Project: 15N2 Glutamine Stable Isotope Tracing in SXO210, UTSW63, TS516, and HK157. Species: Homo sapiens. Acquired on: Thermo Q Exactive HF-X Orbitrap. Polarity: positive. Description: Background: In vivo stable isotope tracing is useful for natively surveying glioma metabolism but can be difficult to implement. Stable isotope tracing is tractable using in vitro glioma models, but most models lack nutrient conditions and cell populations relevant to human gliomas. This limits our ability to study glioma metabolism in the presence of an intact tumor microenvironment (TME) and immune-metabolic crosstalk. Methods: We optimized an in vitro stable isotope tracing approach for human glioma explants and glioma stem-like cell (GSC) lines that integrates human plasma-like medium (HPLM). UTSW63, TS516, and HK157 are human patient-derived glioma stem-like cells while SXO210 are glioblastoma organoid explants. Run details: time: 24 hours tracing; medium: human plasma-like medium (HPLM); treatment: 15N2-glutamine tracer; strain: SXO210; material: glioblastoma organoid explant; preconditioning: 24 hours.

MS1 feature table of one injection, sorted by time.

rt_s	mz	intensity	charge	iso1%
65	223.063	5.5e5	-	-
66	415.191	7.6e5	-	-
66	314.145	7.5e5	-	-
66	163.148	7.5e5	-	-
66	234.076	7.5e5	-	-
66	371.314	7.1e5	-	-
66	171.137	6.7e5	-	-
66	117.069	5.9e5	-	-
66	421.283	5.5e5	-	-
66	223.096	5.4e5	-	-
66	177.054	5.3e5	-	-
66	773.305	5.1e5	-	-
66	584.471	5.0e5	-	-
66	300.289	4.9e5	-	-
66	590.425	4.8e5	-	-
66	888.287	4.7e5	-	-
66	458.346	4.3e5	-	-
66	816.638	4.2e5	-	-
66	482.403	4.0e5	-	-
66	106.065	4.0e5	-	-
66	756.633	3.9e5	-	-
66	483.366	3.6e5	-	-
67	343.187	8.0e5	-	-
67	121.101	7.4e5	-	-
67	796.539	7.4e5	-	-
67	280.263	7.3e5	-	-
67	471.331	6.9e5	-	-
67	173.132	6.3e5	-	-
67	170.117	6.1e5	-	-
67	93.070	5.9e5	-	-
67	628.498	5.4e5	-	-
67	243.122	5.3e5	-	-
67	284.294	5.3e5	-	-
67	634.450	5.2e5	-	-
67	546.398	5.0e5	-	-
67	672.523	5.0e5	-	-
67	496.419	4.6e5	-	-
67	546.362	4.5e5	-	-
67	133.101	4.4e5	-	-
67	463.331	3.6e5	-	-
67	227.163	3.5e5	-	-
67	111.044	3.5e5	-	-
67	199.188	3.2e5	-	-
67	572.435	3.0e5	-	-
67	147.116	2.6e5	-	-
67	549.541	2.5e5	-	-
68	420.330	8.3e5	-	-
68	468.388	8.0e5	-	-
68	271.153	8.0e5	-	-
68	600.466	7.0e5	-	-
68	405.260	5.8e5	-	-
68	610.182	5.7e5	-	-
68	265.104	5.6e5	-	-
68	637.466	5.5e5	-	-
68	493.312	5.5e5	-	-
68	540.446	5.4e5	-	-
68	424.362	5.4e5	-	-
68	502.336	5.1e5	-	-
68	137.096	5.0e5	-	-
68	528.409	5.0e5	-	-
68	502.372	5.0e5	-	-
68	840.565	5.0e5	-	-
68	571.426	4.8e5	-	-
68	458.233	4.7e5	-	-
68	549.414	4.7e5	-	-
68	296.257	4.6e5	-	-
68	509.286	4.4e5	-	-
68	384.581	4.2e5	-	-
68	678.476	4.2e5	-	-
68	527.401	4.2e5	-	-
68	688.519	4.1e5	-	-
68	298.273	4.0e5	-	-
68	103.801	3.7e5	-	-
68	270.278	3.6e5	-	-
68	599.388	3.0e5	-	-
68	85.028	2.8e5	-	-
68	614.482	2.8e5	-	-
68	438.377	2.6e5	-	-
69	249.205	8.2e5	-	-
69	227.127	7.7e5	-	-
69	352.320	7.3e5	-	-
69	416.299	6.9e5	-	-
69	256.850	6.4e5	-	-
69	474.231	6.3e5	-	-
69	140.010	6.3e5	-	-
69	449.286	6.2e5	-	-
69	421.231	5.5e5	-	-
69	315.179	5.0e5	-	-
69	247.153	5.0e5	-	-
69	290.188	4.8e5	-	-
69	351.243	4.8e5	-	-
69	210.156	4.6e5	-	-
69	515.356	4.6e5	-	-
69	149.059	4.5e5	-	-
69	119.088	4.3e5	-	-
69	846.441	4.1e5	-	-
69	505.389	4.0e5	-	-
69	570.456	3.9e5	-	-
69	125.096	3.8e5	-	-
69	484.382	3.6e5	-	-
